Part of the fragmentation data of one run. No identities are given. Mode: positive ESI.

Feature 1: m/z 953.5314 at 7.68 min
145.027 (1%)  184.052 (3%)  262.235 (1%)  291.141 (1%)  301.197 (1%)  305.208 (1%)  347.088 (1%)  348.085 (1%)  353.155 (1%)  357.195 (1%)  390.021 (2%)  518.496 (1%)  582.542 (1%)  583.541 (1%)  639.389 (1%)  641.428 (1%)  651.302 (7%)  652.305 (4%)  653.303 (1%)  655.367 (1%)  705.345 (3%)  706.351 (2%)  791.468 (2%)  792.477 (1%)  950.560 (1%)  950.622 (1%)  951.577 (1%)  953.529 (100%)

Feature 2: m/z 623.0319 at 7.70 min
269.923 (5%)  287.935 (4%)  289.931 (7%)  290.915 (4%)  291.925 (3%)  331.943 (13%)  351.949 (8%)  373.955 (4%)  393.963 (17%)  413.972 (12%)  415.964 (10%)  455.983 (17%)  457.978 (5%)  475.990 (21%)  477.986 (29%)  478.979 (5%)  540.004 (84%)  541.005 (8%)  558.015 (27%)  623.032 (100%)

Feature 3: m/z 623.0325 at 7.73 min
269.924 (4%)  289.931 (7%)  331.943 (11%)  333.937 (4%)  351.949 (8%)  373.957 (4%)  393.963 (20%)  395.959 (5%)  413.971 (13%)  415.967 (13%)  455.982 (20%)  457.979 (6%)  475.990 (24%)  477.984 (35%)  478.984 (4%)  540.004 (91%)  541.005 (11%)  558.014 (30%)  623.032 (100%)

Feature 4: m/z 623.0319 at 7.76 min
269.922 (4%)  289.931 (4%)  290.916 (4%)  291.924 (4%)  331.944 (11%)  351.950 (8%)  353.947 (3%)  393.963 (17%)  413.970 (12%)  415.966 (9%)  455.982 (17%)  457.978 (5%)  475.988 (21%)  477.986 (32%)  478.981 (4%)  540.004 (87%)  541.007 (10%)  558.015 (26%)  559.015 (4%)  623.032 (100%)

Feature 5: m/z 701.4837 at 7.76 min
145.075 (1%)  161.108 (1%)  184.052 (1%)  189.140 (1%)  211.131 (1%)  226.932 (1%)  262.243 (1%)  339.187 (1%)  340.195 (1%)  341.201 (1%)  353.197 (4%)  354.197 (1%)  355.170 (1%)  367.178 (3%)  368.183 (2%)  369.199 (1%)  383.209 (1%)  385.190 (1%)  399.215 (2%)  446.322 (1%)  491.234 (1%)  559.113 (1%)  574.552 (1%)  639.403 (1%)  640.454 (1%)  698.413 (19%)  699.421 (10%)  701.483 (100%)

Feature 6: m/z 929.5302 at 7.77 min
118.092 (2%)  184.055 (13%)  286.978 (2%)  329.202 (2%)  368.051 (2%)  491.255 (2%)  504.339 (4%)  524.353 (2%)  560.132 (2%)  566.548 (11%)  567.568 (4%)  569.319 (2%)  585.451 (2%)  618.418 (2%)  653.325 (5%)  654.321 (2%)  667.606 (2%)  679.331 (6%)  714.374 (2%)  725.025 (2%)  741.439 (4%)  767.456 (4%)  824.454 (2%)  873.537 (2%)  913.563 (2%)  926.581 (2%)  927.565 (2%)  929.528 (100%)

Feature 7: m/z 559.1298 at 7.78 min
91.021 (1%)  197.062 (1%)  203.006 (1%)  223.044 (1%)  225.020 (1%)  283.035 (1%)  284.994 (1%)  299.049 (1%)  300.050 (1%)  301.055 (1%)  301.196 (1%)  305.093 (1%)  355.055 (1%)  356.058 (1%)  357.063 (1%)  556.345 (1%)  559.129 (100%)

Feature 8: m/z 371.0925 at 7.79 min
73.012 (26%)  74.012 (7%)  125.069 (7%)  136.089 (5%)  147.093 (7%)  149.019 (13%)  150.997 (8%)  167.031 (7%)  169.012 (12%)  250.954 (10%)  266.986 (51%)  267.987 (6%)  268.966 (49%)  269.964 (9%)  281.038 (23%)  282.043 (10%)  283.013 (7%)  284.997 (100%)  285.996 (36%)  286.993 (18%)  299.050 (48%)  300.046 (19%)  301.059 (7%)  303.008 (8%)  304.004 (6%)  355.054 (8%)  368.414 (7%)  369.189 (15%)

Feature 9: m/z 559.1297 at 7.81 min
95.053 (2%)  104.077 (2%)  128.927 (4%)  158.939 (2%)  179.080 (2%)  200.936 (2%)  205.104 (2%)  225.026 (5%)  267.986 (3%)  353.200 (2%)  357.058 (3%)  388.292 (3%)  556.346 (11%)  557.357 (5%)  559.128 (100%)

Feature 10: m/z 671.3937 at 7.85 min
262.241 (2%)  264.255 (2%)  273.127 (2%)  301.200 (2%)  325.129 (2%)  327.219 (2%)  339.184 (46%)  340.187 (12%)  341.196 (5%)  353.160 (2%)  353.200 (5%)  354.160 (2%)  354.204 (3%)  355.179 (29%)  356.183 (5%)  357.193 (4%)  367.176 (2%)  371.174 (3%)  389.184 (2%)  500.482 (2%)  518.495 (5%)  528.507 (3%)  543.488 (2%)  546.518 (7%)  627.397 (3%)  668.416 (9%)  669.415 (11%)  671.394 (100%)

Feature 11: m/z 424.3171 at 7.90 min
98.953 (3%)  121.071 (3%)  133.077 (3%)  135.089 (4%)  137.053 (4%)  138.058 (2%)  145.078 (3%)  146.090 (2%)  147.054 (3%)  154.985 (3%)  159.091 (3%)  173.072 (8%)  181.064 (3%)  192.115 (2%)  205.102 (2%)  206.130 (3%)  220.152 (4%)  332.277 (2%)  355.174 (2%)  360.314 (12%)  367.187 (4%)  373.145 (2%)  409.303 (4%)  424.316 (100%)

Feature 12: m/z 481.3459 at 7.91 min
123.088 (6%)  135.092 (6%)  137.031 (10%)  154.919 (5%)  171.013 (6%)  184.053 (5%)  235.119 (5%)  326.326 (5%)  405.988 (5%)  424.315 (6%)  463.245 (6%)  481.347 (100%)

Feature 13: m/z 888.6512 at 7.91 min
104.077 (44%)  105.079 (5%)  184.052 (25%)  264.256 (6%)  303.184 (4%)  368.042 (7%)  464.348 (5%)  482.358 (32%)  483.357 (11%)  502.495 (10%)  503.502 (7%)  510.391 (24%)  511.388 (4%)  518.499 (5%)  519.490 (8%)  520.504 (32%)  521.515 (9%)  544.318 (5%)  572.347 (7%)  587.554 (4%)  701.613 (10%)  702.612 (8%)  818.614 (5%)  870.626 (10%)  871.641 (6%)  872.647 (5%)  886.611 (5%)  888.651 (100%)

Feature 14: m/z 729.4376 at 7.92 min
104.075 (2%)  109.071 (3%)  135.088 (2%)  184.052 (37%)  245.210 (2%)  298.173 (2%)  321.306 (6%)  322.310 (4%)  325.265 (5%)  339.186 (5%)  339.283 (5%)  353.198 (38%)  354.202 (6%)  355.168 (2%)  370.198 (2%)  381.335 (2%)  383.226 (2%)  399.208 (84%)  400.212 (25%)  401.211 (2%)  451.249 (3%)  589.565 (2%)  643.441 (2%)  671.411 (2%)  726.413 (3%)  727.418 (5%)  727.471 (2%)  729.438 (100%)

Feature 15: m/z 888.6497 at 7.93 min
104.077 (44%)  184.053 (35%)  207.982 (6%)  264.252 (8%)  309.302 (5%)  350.030 (6%)  368.046 (19%)  375.281 (6%)  397.249 (5%)  482.356 (48%)  483.358 (9%)  502.499 (12%)  503.495 (8%)  510.391 (27%)  511.391 (6%)  518.486 (12%)  519.492 (7%)  520.505 (44%)  521.509 (13%)  522.509 (6%)  544.317 (5%)  701.610 (13%)  702.608 (6%)  703.614 (5%)  803.552 (5%)  870.630 (14%)  886.615 (12%)  888.648 (100%)

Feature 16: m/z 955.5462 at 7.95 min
91.023 (1%)  184.050 (2%)  259.190 (1%)  339.183 (1%)  341.197 (1%)  381.292 (1%)  385.254 (1%)  390.019 (1%)  391.032 (1%)  485.247 (1%)  517.280 (1%)  518.489 (2%)  519.500 (1%)  520.501 (1%)  581.999 (1%)  587.553 (2%)  588.360 (1%)  592.458 (1%)  639.397 (1%)  644.006 (1%)  679.333 (10%)  680.338 (4%)  793.485 (1%)  794.500 (1%)  818.595 (1%)  918.560 (1%)  953.593 (1%)  955.546 (100%)

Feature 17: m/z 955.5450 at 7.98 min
184.055 (1%)  307.211 (1%)  339.189 (1%)  390.024 (2%)  399.186 (1%)  437.190 (1%)  517.289 (1%)  518.487 (1%)  520.505 (1%)  541.371 (2%)  542.373 (1%)  639.392 (1%)  653.314 (3%)  654.311 (1%)  679.333 (5%)  680.340 (2%)  705.348 (2%)  706.358 (2%)  752.437 (1%)  759.527 (1%)  768.594 (1%)  793.478 (1%)  818.608 (1%)  875.587 (1%)  953.536 (1%)  955.544 (100%)

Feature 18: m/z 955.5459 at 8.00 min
184.052 (1%)  365.099 (1%)  390.024 (1%)  491.257 (1%)  653.315 (7%)  654.323 (2%)  655.325 (1%)  679.329 (1%)  705.348 (2%)  706.353 (2%)  793.496 (1%)  794.502 (1%)  918.561 (1%)  955.546 (100%)

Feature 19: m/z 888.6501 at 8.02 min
104.077 (40%)  184.053 (33%)  207.977 (4%)  264.255 (4%)  350.033 (7%)  368.044 (12%)  397.228 (4%)  464.351 (7%)  482.358 (28%)  483.357 (10%)  502.493 (12%)  503.500 (5%)  510.388 (23%)  511.394 (9%)  518.491 (12%)  519.488 (3%)  520.507 (29%)  521.512 (7%)  522.521 (4%)  541.368 (6%)  544.317 (6%)  572.348 (5%)  701.608 (16%)  702.619 (9%)  870.637 (5%)  871.646 (6%)  886.618 (10%)  888.650 (100%)

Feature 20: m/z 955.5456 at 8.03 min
104.076 (2%)  184.047 (2%)  215.160 (1%)  262.234 (1%)  283.004 (2%)  286.984 (1%)  331.211 (2%)  341.185 (1%)  360.254 (1%)  361.264 (1%)  390.030 (3%)  398.200 (1%)  437.195 (1%)  491.257 (1%)  518.495 (2%)  541.370 (3%)  542.371 (1%)  653.312 (5%)  654.331 (2%)  679.341 (2%)  705.357 (1%)  706.342 (2%)  711.600 (1%)  759.532 (1%)  793.494 (3%)  952.775 (2%)  953.591 (2%)  955.544 (100%)

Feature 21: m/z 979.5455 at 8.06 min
104.075 (3%)  184.054 (7%)  239.128 (3%)  389.189 (3%)  403.251 (5%)  405.133 (3%)  444.182 (4%)  451.260 (4%)  462.197 (4%)  579.256 (3%)  617.420 (3%)  624.361 (2%)  677.318 (7%)  678.330 (5%)  705.352 (7%)  768.581 (2%)  817.486 (4%)  961.613 (2%)  975.561 (5%)  976.594 (4%)  976.642 (3%)  977.614 (4%)  977.783 (3%)  979.546 (100%)

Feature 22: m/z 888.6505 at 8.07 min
104.077 (50%)  105.080 (6%)  184.052 (30%)  280.251 (4%)  350.031 (9%)  368.044 (7%)  465.249 (3%)  482.356 (35%)  483.360 (9%)  502.494 (14%)  510.387 (25%)  511.391 (9%)  518.487 (8%)  519.492 (5%)  520.505 (27%)  521.503 (8%)  522.513 (7%)  544.316 (4%)  572.353 (6%)  683.602 (4%)  701.607 (22%)  702.613 (14%)  703.619 (4%)  870.633 (10%)  871.640 (7%)  885.678 (6%)  886.626 (9%)  888.650 (100%)

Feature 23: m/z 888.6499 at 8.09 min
104.076 (37%)  184.052 (35%)  207.981 (5%)  264.254 (4%)  350.027 (5%)  368.037 (7%)  375.282 (5%)  397.234 (6%)  403.242 (4%)  482.356 (27%)  483.359 (14%)  502.487 (9%)  510.389 (22%)  511.388 (9%)  518.492 (11%)  519.494 (5%)  520.505 (27%)  521.506 (17%)  572.346 (4%)  701.610 (19%)  702.605 (11%)  703.604 (5%)  870.640 (13%)  871.641 (7%)  885.526 (4%)  886.614 (8%)  886.681 (4%)  888.652 (100%)

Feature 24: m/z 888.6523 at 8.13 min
104.077 (42%)  169.173 (4%)  184.052 (28%)  207.979 (5%)  350.028 (6%)  368.045 (10%)  464.348 (5%)  482.355 (24%)  483.356 (8%)  502.495 (10%)  503.496 (4%)  510.392 (21%)  511.395 (6%)  518.491 (7%)  519.500 (5%)  520.508 (22%)  521.508 (10%)  522.523 (4%)  544.314 (5%)  701.613 (21%)  702.615 (8%)  799.591 (4%)  870.642 (11%)  871.644 (6%)  872.653 (4%)  886.563 (4%)  886.627 (8%)  888.651 (100%)

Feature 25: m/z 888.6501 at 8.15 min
104.077 (37%)  184.052 (23%)  222.067 (4%)  280.251 (5%)  350.034 (7%)  368.041 (6%)  462.319 (4%)  464.355 (6%)  482.358 (20%)  483.355 (9%)  500.481 (7%)  502.493 (11%)  503.495 (6%)  510.389 (31%)  511.396 (8%)  518.488 (6%)  520.506 (29%)  521.512 (7%)  522.524 (7%)  544.312 (4%)  572.350 (7%)  683.595 (5%)  701.611 (17%)  702.613 (8%)  870.656 (7%)  886.630 (11%)  886.720 (5%)  888.650 (100%)

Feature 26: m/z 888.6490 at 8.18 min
104.076 (37%)  105.080 (4%)  184.051 (33%)  185.056 (4%)  264.253 (6%)  280.251 (4%)  305.196 (7%)  350.027 (6%)  368.042 (5%)  375.283 (4%)  482.356 (20%)  483.363 (9%)  502.493 (11%)  510.388 (31%)  511.390 (7%)  518.493 (10%)  519.496 (4%)  520.509 (32%)  521.514 (11%)  544.312 (5%)  562.319 (4%)  683.601 (5%)  701.609 (17%)  702.612 (14%)  870.584 (4%)  870.637 (11%)  886.628 (13%)  888.652 (100%)

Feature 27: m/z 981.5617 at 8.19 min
333.230 (1%)  679.333 (9%)  680.332 (3%)  681.336 (1%)  705.348 (3%)  819.512 (1%)  981.562 (100%)

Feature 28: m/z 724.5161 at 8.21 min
85.066 (6%)  99.085 (6%)  113.103 (6%)  127.122 (6%)  128.033 (3%)  133.075 (3%)  135.091 (6%)  155.154 (5%)  169.175 (4%)  177.144 (4%)  183.190 (4%)  184.055 (15%)  195.155 (7%)  269.167 (5%)  271.210 (4%)  274.234 (5%)  300.208 (9%)  313.265 (4%)  361.270 (9%)  364.259 (3%)  367.180 (6%)  425.302 (4%)  537.479 (6%)  539.504 (100%)  540.508 (41%)  541.509 (4%)  663.452 (4%)  721.463 (9%)

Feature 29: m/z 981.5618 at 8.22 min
184.051 (1%)  226.934 (1%)  333.228 (1%)  365.094 (1%)  391.023 (1%)  444.187 (1%)  666.429 (1%)  669.425 (1%)  679.329 (10%)  680.332 (5%)  681.330 (2%)  705.351 (5%)  706.355 (1%)  707.356 (1%)  819.511 (2%)  820.508 (1%)  979.564 (1%)  981.561 (100%)

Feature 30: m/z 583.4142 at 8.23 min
105.040 (38%)  119.057 (47%)  121.073 (39%)  133.074 (48%)  143.059 (58%)  145.076 (100%)  157.077 (99%)  159.093 (62%)  169.078 (44%)  171.096 (57%)  173.111 (62%)  183.095 (72%)  184.103 (32%)  185.110 (68%)  191.121 (45%)  195.098 (47%)  197.113 (63%)  199.128 (56%)  207.098 (34%)  209.114 (88%)  211.131 (39%)  221.116 (55%)  223.129 (33%)  235.131 (51%)  249.149 (51%)  265.180 (31%)  275.166 (45%)  283.192 (41%)

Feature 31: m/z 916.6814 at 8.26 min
104.076 (39%)  105.078 (3%)  184.053 (35%)  207.977 (3%)  264.253 (4%)  305.970 (3%)  368.038 (4%)  492.379 (7%)  510.390 (59%)  511.392 (18%)  512.405 (7%)  530.523 (7%)  547.528 (4%)  548.531 (12%)  549.545 (6%)  550.550 (5%)  572.348 (5%)  587.541 (3%)  655.567 (3%)  656.579 (3%)  780.550 (3%)  831.529 (4%)  898.669 (10%)  899.671 (7%)  912.724 (7%)  913.740 (7%)  914.653 (5%)  916.683 (100%)

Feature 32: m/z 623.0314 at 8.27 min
269.921 (4%)  289.931 (5%)  291.926 (3%)  331.943 (9%)  351.950 (8%)  353.945 (5%)  393.962 (18%)  413.971 (10%)  415.966 (11%)  455.984 (15%)  457.977 (5%)  475.990 (17%)  477.985 (33%)  478.982 (4%)  540.003 (81%)  541.005 (9%)  558.015 (28%)  623.032 (100%)

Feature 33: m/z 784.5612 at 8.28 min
83.053 (9%)  109.073 (9%)  111.088 (10%)  131.059 (14%)  141.045 (9%)  143.060 (11%)  156.078 (11%)  184.052 (95%)  185.057 (8%)  256.201 (8%)  263.223 (9%)  271.189 (24%)  272.193 (16%)  273.208 (41%)  280.250 (100%)  281.253 (15%)  288.222 (13%)  289.204 (16%)  290.209 (12%)  290.239 (9%)  306.236 (8%)  361.262 (11%)  400.318 (12%)  552.477 (32%)  570.492 (13%)  571.488 (13%)  781.519 (10%)  782.543 (10%)

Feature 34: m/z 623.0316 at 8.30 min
289.929 (7%)  331.943 (10%)  351.950 (8%)  353.947 (4%)  393.963 (18%)  395.960 (4%)  413.970 (10%)  415.965 (10%)  455.983 (16%)  457.980 (4%)  475.988 (16%)  477.985 (32%)  478.985 (4%)  540.003 (80%)  541.008 (9%)  558.015 (28%)  623.032 (100%)

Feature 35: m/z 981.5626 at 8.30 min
184.054 (5%)  226.933 (2%)  412.004 (2%)  444.191 (2%)  465.301 (2%)  518.493 (4%)  609.216 (2%)  653.315 (4%)  654.316 (3%)  731.371 (6%)  732.355 (3%)  768.578 (3%)  796.618 (3%)  797.624 (2%)  940.521 (3%)  965.577 (2%)  981.561 (100%)

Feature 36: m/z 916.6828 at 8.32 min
104.076 (50%)  184.052 (29%)  303.117 (3%)  333.227 (4%)  339.177 (3%)  368.041 (4%)  433.333 (3%)  492.380 (4%)  510.387 (36%)  511.394 (11%)  512.387 (4%)  530.530 (8%)  548.541 (14%)  549.545 (7%)  550.558 (3%)  572.351 (7%)  573.355 (9%)  590.363 (3%)  609.317 (3%)  639.247 (5%)  782.558 (3%)  898.676 (6%)  899.681 (8%)  912.651 (5%)  912.723 (7%)  913.736 (6%)  914.658 (7%)  916.681 (100%)

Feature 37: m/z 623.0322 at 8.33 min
269.922 (5%)  289.931 (6%)  290.916 (4%)  291.926 (4%)  331.944 (10%)  351.951 (9%)  373.955 (4%)  393.964 (21%)  413.969 (13%)  415.966 (13%)  455.984 (18%)  457.977 (6%)  475.990 (21%)  477.986 (36%)  478.981 (5%)  540.004 (96%)  541.008 (11%)  558.014 (31%)  623.032 (100%)

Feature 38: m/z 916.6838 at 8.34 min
104.076 (34%)  154.004 (3%)  184.052 (25%)  264.256 (4%)  305.982 (3%)  364.140 (2%)  368.036 (5%)  433.312 (3%)  492.376 (8%)  493.379 (3%)  510.388 (45%)  511.390 (15%)  528.515 (3%)  530.526 (3%)  548.533 (14%)  549.540 (7%)  572.348 (8%)  613.487 (3%)  625.214 (3%)  669.347 (2%)  898.663 (9%)  899.682 (5%)  912.724 (12%)  913.532 (3%)  913.729 (6%)  914.621 (5%)  914.734 (3%)  916.682 (100%)

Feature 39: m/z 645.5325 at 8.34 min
95.052 (11%)  97.068 (7%)  109.071 (7%)  121.073 (7%)  135.090 (11%)  147.093 (8%)  262.238 (62%)  263.243 (22%)  264.254 (68%)  265.258 (13%)  280.252 (44%)  281.252 (12%)  327.218 (8%)  388.199 (12%)  390.199 (10%)  500.480 (99%)  501.481 (31%)  502.496 (86%)  503.503 (41%)  504.513 (9%)  518.491 (100%)  519.491 (30%)  520.505 (85%)  521.510 (40%)  522.522 (89%)  523.529 (26%)  642.424 (10%)  643.434 (18%)

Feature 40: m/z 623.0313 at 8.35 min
269.922 (4%)  289.931 (6%)  290.912 (4%)  331.943 (10%)  351.951 (8%)  353.945 (4%)  373.957 (4%)  393.962 (20%)  395.958 (4%)  413.970 (14%)  415.966 (12%)  455.982 (17%)  457.978 (6%)  475.989 (19%)  477.985 (33%)  478.983 (4%)  540.003 (88%)  541.008 (10%)  558.016 (26%)  559.018 (4%)  623.031 (100%)

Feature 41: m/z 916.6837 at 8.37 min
95.054 (3%)  104.076 (44%)  184.051 (20%)  191.082 (3%)  305.967 (5%)  331.213 (3%)  368.043 (8%)  492.388 (3%)  493.384 (3%)  510.389 (58%)  511.394 (12%)  530.521 (6%)  548.534 (9%)  549.543 (6%)  550.546 (4%)  572.342 (8%)  612.521 (4%)  625.214 (4%)  655.567 (3%)  898.667 (3%)  899.671 (4%)  912.731 (12%)  913.555 (3%)  913.733 (7%)  914.610 (4%)  914.672 (3%)  914.730 (4%)  916.682 (100%)

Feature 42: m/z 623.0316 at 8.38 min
269.922 (5%)  287.936 (4%)  289.929 (6%)  290.915 (4%)  291.928 (4%)  331.943 (12%)  351.950 (8%)  353.945 (4%)  373.957 (4%)  393.963 (20%)  395.958 (4%)  413.970 (12%)  415.965 (13%)  455.982 (17%)  457.982 (7%)  475.989 (19%)  477.985 (34%)  540.004 (88%)  541.008 (10%)  558.014 (30%)  559.019 (4%)  623.032 (100%)

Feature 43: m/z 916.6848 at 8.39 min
104.077 (49%)  184.051 (28%)  299.187 (3%)  305.969 (4%)  368.043 (6%)  433.304 (3%)  482.355 (4%)  492.373 (5%)  510.392 (50%)  511.395 (18%)  530.530 (8%)  546.519 (5%)  548.539 (13%)  549.531 (3%)  550.548 (3%)  553.527 (4%)  572.348 (8%)  590.354 (3%)  612.521 (3%)  625.230 (3%)  643.243 (3%)  764.538 (3%)  898.678 (5%)  912.590 (4%)  912.725 (11%)  913.713 (12%)  914.675 (5%)  916.681 (100%)

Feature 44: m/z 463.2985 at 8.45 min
123.016 (5%)  124.910 (4%)  135.057 (5%)  153.003 (4%)  174.968 (5%)  184.866 (6%)  188.982 (6%)  223.048 (4%)  223.084 (4%)  239.072 (4%)  351.173 (11%)  407.250 (4%)  461.332 (4%)  463.298 (100%)

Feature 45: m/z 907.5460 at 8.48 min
104.077 (2%)  111.089 (1%)  132.075 (1%)  184.049 (1%)  282.971 (1%)  365.102 (1%)  368.041 (1%)  390.024 (1%)  518.481 (1%)  538.518 (2%)  587.544 (1%)  651.297 (3%)  652.308 (1%)  659.364 (8%)  660.364 (2%)  661.366 (1%)  709.512 (1%)  723.586 (1%)  745.489 (2%)  746.493 (1%)  768.586 (1%)  769.589 (1%)  851.560 (2%)  852.597 (1%)  903.655 (1%)  904.588 (1%)  905.571 (1%)  907.545 (100%)

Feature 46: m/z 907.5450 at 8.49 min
97.070 (1%)  104.076 (3%)  132.075 (3%)  184.051 (1%)  207.978 (2%)  283.004 (1%)  347.088 (1%)  390.022 (1%)  473.304 (1%)  518.494 (1%)  538.520 (2%)  588.554 (1%)  628.233 (1%)  651.299 (4%)  652.320 (1%)  659.364 (8%)  660.366 (3%)  668.621 (1%)  709.510 (1%)  723.573 (1%)  745.487 (1%)  768.475 (1%)  768.588 (2%)  851.557 (4%)  852.559 (2%)  892.625 (1%)  905.586 (1%)  907.543 (100%)

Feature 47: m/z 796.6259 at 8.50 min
86.063 (2%)  104.078 (2%)  124.973 (2%)  132.074 (1%)  146.955 (1%)  184.052 (100%)  185.055 (5%)  613.548 (1%)  737.543 (3%)  738.553 (2%)  793.476 (2%)  794.594 (1%)  796.623 (10%)

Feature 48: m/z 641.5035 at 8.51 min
81.034 (6%)  95.053 (17%)  109.072 (16%)  121.073 (5%)  123.090 (8%)  126.005 (6%)  243.195 (10%)  256.249 (7%)  260.223 (55%)  261.229 (7%)  262.239 (26%)  264.252 (9%)  280.250 (18%)  332.281 (9%)  334.300 (25%)  339.182 (6%)  498.465 (92%)  499.468 (47%)  500.478 (42%)  501.483 (8%)  502.492 (20%)  516.474 (100%)  517.481 (40%)  518.487 (37%)  519.494 (16%)  520.508 (15%)  623.486 (9%)  639.411 (7%)

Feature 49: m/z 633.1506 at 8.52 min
123.089 (1%)  126.003 (1%)  133.075 (1%)  159.095 (1%)  184.049 (1%)  184.864 (1%)  223.045 (2%)  224.046 (1%)  225.042 (2%)  262.240 (3%)  263.240 (2%)  282.037 (1%)  284.995 (1%)  285.996 (1%)  286.992 (1%)  355.059 (3%)  355.180 (1%)  356.061 (2%)  357.056 (3%)  358.058 (1%)  431.078 (1%)  486.462 (2%)  487.470 (4%)  504.477 (2%)  505.476 (3%)  630.443 (1%)  631.498 (1%)  633.150 (100%)

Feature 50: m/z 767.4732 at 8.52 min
95.053 (1%)  105.041 (1%)  131.059 (1%)  135.093 (2%)  146.958 (1%)  149.107 (1%)  184.052 (31%)  185.056 (1%)  185.110 (1%)  243.066 (1%)  333.229 (2%)  361.265 (1%)  369.175 (1%)  469.281 (1%)  470.282 (1%)  491.261 (17%)  492.260 (5%)  493.272 (1%)  517.274 (11%)  518.280 (2%)  563.544 (1%)  564.545 (2%)  707.498 (1%)  709.516 (5%)  710.514 (2%)  711.522 (1%)  765.523 (3%)  767.473 (100%)

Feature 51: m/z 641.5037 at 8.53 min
81.036 (7%)  95.054 (8%)  109.072 (14%)  123.088 (5%)  165.139 (5%)  184.867 (4%)  215.158 (5%)  243.195 (6%)  256.250 (5%)  260.221 (36%)  261.226 (11%)  262.240 (26%)  263.240 (7%)  264.254 (11%)  280.251 (18%)  334.299 (22%)  335.304 (5%)  498.466 (81%)  499.466 (28%)  500.479 (44%)  501.484 (9%)  502.496 (18%)  516.476 (100%)  517.479 (48%)  518.490 (45%)  519.497 (7%)  520.503 (19%)  639.511 (5%)

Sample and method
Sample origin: Sarcophyton glaucum
Mass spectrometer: maXis
Study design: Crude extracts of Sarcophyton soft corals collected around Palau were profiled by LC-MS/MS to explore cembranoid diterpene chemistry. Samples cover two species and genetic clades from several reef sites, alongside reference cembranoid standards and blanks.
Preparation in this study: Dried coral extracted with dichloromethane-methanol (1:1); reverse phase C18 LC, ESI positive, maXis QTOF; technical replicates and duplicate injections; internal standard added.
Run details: setting: West Channel; material: soft coral crude extract; strain: S. glaucum clade F; extract: dichloromethane-methanol (1:1); method: C18 reverse phase, ESI positive, maXis; latitude and longitude as deposited: 7.54 N, 134.47 E
Title: Sarcophyton coral samples from Palau
